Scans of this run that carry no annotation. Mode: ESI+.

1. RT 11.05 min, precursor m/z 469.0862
1. 170.9818|1401
2. 174.9081|1462
3. 192.9149|2573
4. 201.0463|1540
5. 216.8916|1802
6. 218.8416|3403
7. 276.9507|3305
8. 295.0120|9999
9. 303.0796|3491
10. 320.9509|3081

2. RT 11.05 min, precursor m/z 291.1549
1. 59.9274|1533
2. 85.8633|3396
3. 100.9601|300
4. 118.0238|965
5. 125.9764|269
6. 144.0948|301
7. 146.0211|386
8. 146.9083|734
9. 187.9951|507
10. 206.0269|9999

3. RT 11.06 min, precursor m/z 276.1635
1. 59.8971|2727
2. 83.9726|1701
3. 85.0022|925
4. 128.0324|9999
5. 128.9737|8339
6. 143.0766|1496
7. 144.0467|1540
8. 169.9951|812
9. 170.9785|781
10. 188.1765|1454

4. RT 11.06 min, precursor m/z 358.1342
1. 85.0778|9999
2. 127.0437|7167
3. 133.0110|3701
4. 144.9424|4621
5. 224.9772|2308
6. 242.9432|7455
7. 261.0374|2210
8. 281.9996|2447
9. 287.0560|2315
10. 340.1087|3266

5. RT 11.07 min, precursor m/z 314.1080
1. 84.9056|2048
2. 88.9341|1683
3. 90.9421|9999
4. 92.0512|4287
5. 96.9593|1366
6. 145.0502|879
7. 148.9310|4052
8. 149.9205|3217
9. 282.1843|1610
10. 300.0487|1345

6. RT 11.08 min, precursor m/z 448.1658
1. 60.9596|615
2. 69.0090|488
3. 84.9750|8515
4. 91.0157|966
5. 96.9656|1691
6. 107.0052|400
7. 108.9734|610
8. 127.0011|5688
9. 144.9489|9999
10. 162.9412|3462

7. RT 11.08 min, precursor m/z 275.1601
1. 59.9468|1535
2. 82.9430|212
3. 84.0044|953
4. 127.9514|9999
5. 143.0945|1276
6. 170.0990|687
7. 216.0834|243

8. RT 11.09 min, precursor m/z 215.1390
1. 54.8977|828
2. 69.9822|3171
3. 71.9081|6874
4. 115.9108|9999

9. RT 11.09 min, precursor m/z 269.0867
1. 84.9552|6840
2. 94.8964|5429
3. 158.8069|9120
4. 176.8375|9999
5. 180.8090|7260
6. 186.8010|4484
7. 191.0508|3859
8. 194.9189|4895
9. 204.8614|7592
10. 222.9753|3808

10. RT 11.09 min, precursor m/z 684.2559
1. 84.8740|3986
2. 90.9468|1302
3. 109.0457|1157
4. 127.0036|3335
5. 144.8838|9999
6. 162.9106|9042
7. 181.0182|2734
8. 238.8819|718
9. 284.2309|737
10. 294.8834|1095

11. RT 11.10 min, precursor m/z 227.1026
1. 70.0074|4516
2. 83.9456|9999
3. 84.8838|2156
4. 95.0300|1518
5. 102.8802|1813
6. 107.0341|1406
7. 116.0243|7519
8. 128.0573|1889
9. 176.9509|1291
10. 180.8898|1566

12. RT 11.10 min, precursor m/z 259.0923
1. 83.8729|9999
2. 98.9904|979
3. 101.9753|1969
4. 129.9773|3650
5. 140.9310|914
6. 162.8382|843
7. 182.0173|1808
8. 199.1323|839
9. 241.0991|763
10. 259.0919|2907

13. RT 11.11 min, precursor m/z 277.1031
1. 83.9990|9999
2. 101.9637|2025
3. 128.9391|321
4. 129.9483|4921
5. 147.9690|2680
6. 167.0483|554
7. 195.0217|763
8. 204.9297|366
9. 213.0359|424
10. 241.0320|753

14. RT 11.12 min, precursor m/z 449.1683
1. 60.9775|969
2. 84.9557|9667
3. 85.9095|2876
4. 97.0442|1658
5. 127.0159|6035
6. 127.9146|3188
7. 144.9073|9999
8. 145.9226|7177
9. 162.9596|3818
10. 163.9622|2881

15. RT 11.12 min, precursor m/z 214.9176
1. 54.9173|489
2. 69.9220|2707
3. 71.9820|6557
4. 116.0031|9999

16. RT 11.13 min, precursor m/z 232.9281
1. 73.9975|9999
2. 86.0565|7953
3. 118.9753|3655
4. 128.1357|5470
5. 142.9408|7210
6. 146.9928|3263
7. 168.9428|3197
8. 173.0189|5255
9. 176.9111|7602
10. 187.1168|6670

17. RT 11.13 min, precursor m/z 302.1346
1. 69.9830|9999
2. 87.9568|825
3. 125.0534|1135
4. 141.0188|1399
5. 185.0153|4253
6. 186.9780|4765
7. 196.9746|2295
8. 224.9587|890
9. 231.1020|2210
10. 267.0748|1546

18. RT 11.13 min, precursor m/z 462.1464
1. 72.9051|665
2. 148.9026|1847
3. 166.9384|1018
4. 223.0309|774
5. 225.0617|1018
6. 324.9907|824
7. 340.9434|4460
8. 343.0054|707
9. 358.1968|761
10. 358.8690|9999

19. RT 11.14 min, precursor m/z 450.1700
1. 85.0318|8075
2. 86.0119|1974
3. 86.9184|2531
4. 90.9543|2097
5. 98.9639|2854
6. 127.0097|4711
7. 144.9268|9999
8. 146.0746|2531
9. 147.0302|4243
10. 164.9151|2118

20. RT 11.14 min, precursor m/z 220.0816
1. 82.0384|4565
2. 84.0209|6137
3. 84.9884|1744
4. 101.9522|757
5. 102.9481|570
6. 110.1141|5454
7. 117.9319|499
8. 128.0146|9999
9. 156.0154|7797
10. 173.9682|3796

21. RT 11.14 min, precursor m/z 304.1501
1. 59.9571|1070
2. 68.9698|5375
3. 69.9084|9999
4. 111.0328|7055
5. 129.0581|4028
6. 129.9633|1015
7. 157.0046|8300
8. 185.0519|1998
9. 199.0381|1716
10. 217.0262|9135

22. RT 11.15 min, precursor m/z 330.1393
1. 72.9033|4277
2. 85.0867|3078
3. 90.9389|9999
4. 96.9671|5034
5. 114.9851|2202
6. 126.9336|2046
7. 145.0264|2137
8. 148.9468|4179
9. 222.9805|4592
10. 224.9863|9418

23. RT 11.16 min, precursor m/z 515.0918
1. 174.9605|963
2. 218.9174|1548
3. 277.0591|2203
4. 294.9572|9999
5. 303.0023|2251
6. 320.9297|2102
7. 337.0104|2438
8. 345.0306|1395
9. 363.0086|1359
10. 438.9909|3864

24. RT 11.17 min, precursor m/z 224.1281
1. 57.8944|914
2. 59.9483|706
3. 78.9822|2424
4. 93.0141|9999
5. 94.9978|544
6. 105.0666|657
7. 119.0436|1092
8. 121.0657|4357
9. 164.9141|6088
10. 177.9703|334

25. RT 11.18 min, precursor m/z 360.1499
1. 69.0916|652
2. 84.9232|9999
3. 91.0023|3737
4. 97.0272|3794
5. 98.9674|1056
6. 108.8728|767
7. 144.9392|7040
8. 145.9726|754
9. 163.0235|2639
10. 285.9944|508

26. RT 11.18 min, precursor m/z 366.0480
1. 135.9529|2737
2. 147.9733|4533
3. 149.8943|9999
4. 160.9209|8339
5. 175.1481|5512
6. 189.0238|3569
7. 190.8229|4050
8. 203.9599|2771
9. 218.9447|6977
10. 263.0786|2873

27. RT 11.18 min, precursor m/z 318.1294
1. 60.0460|796
2. 69.9035|9999
3. 143.1457|793
4. 157.0414|5966
5. 183.0734|719
6. 185.0123|2153
7. 203.1144|1784
8. 212.9942|835
9. 231.0496|8725
10. 271.9668|738

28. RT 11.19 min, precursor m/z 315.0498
1. 90.9915|4643
2. 146.9659|4377
3. 148.9362|7778
4. 157.8823|2593
5. 162.7996|2834
6. 179.1506|2783
7. 204.1221|2663
8. 250.9577|3049
9. 255.1670|9999
10. 283.0801|3689

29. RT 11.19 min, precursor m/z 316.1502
1. 69.9390|9999
2. 72.9342|1415
3. 140.9544|1793
4. 146.0661|1006
5. 147.9314|1286
6. 181.0884|6220
7. 187.0964|1705
8. 209.0537|4191
9. 245.0120|5522
10. 298.8214|1494

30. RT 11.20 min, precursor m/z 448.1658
1. 60.9411|478
2. 68.9945|322
3. 84.9260|6938
4. 90.9556|710
5. 96.9679|1366
6. 99.0192|443
7. 108.9575|669
8. 126.9700|4516
9. 144.9191|9999
10. 162.9143|3039

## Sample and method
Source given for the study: grassland soil
MS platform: Orbitrap Fusion
Preparation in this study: Soil extracted with water; analysed by LC-MS on an Orbitrap Fusion.
Study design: Water extract of grassland soil from a prairie biological station was analysed by LC-MS as a tutorial dataset.
Extract: water
Method: Orbitrap Fusion
Material: soil
Setting: prairie grassland
Study: Konza Prairie soil LCMS analysis
Keywords: soil, metals, grassland
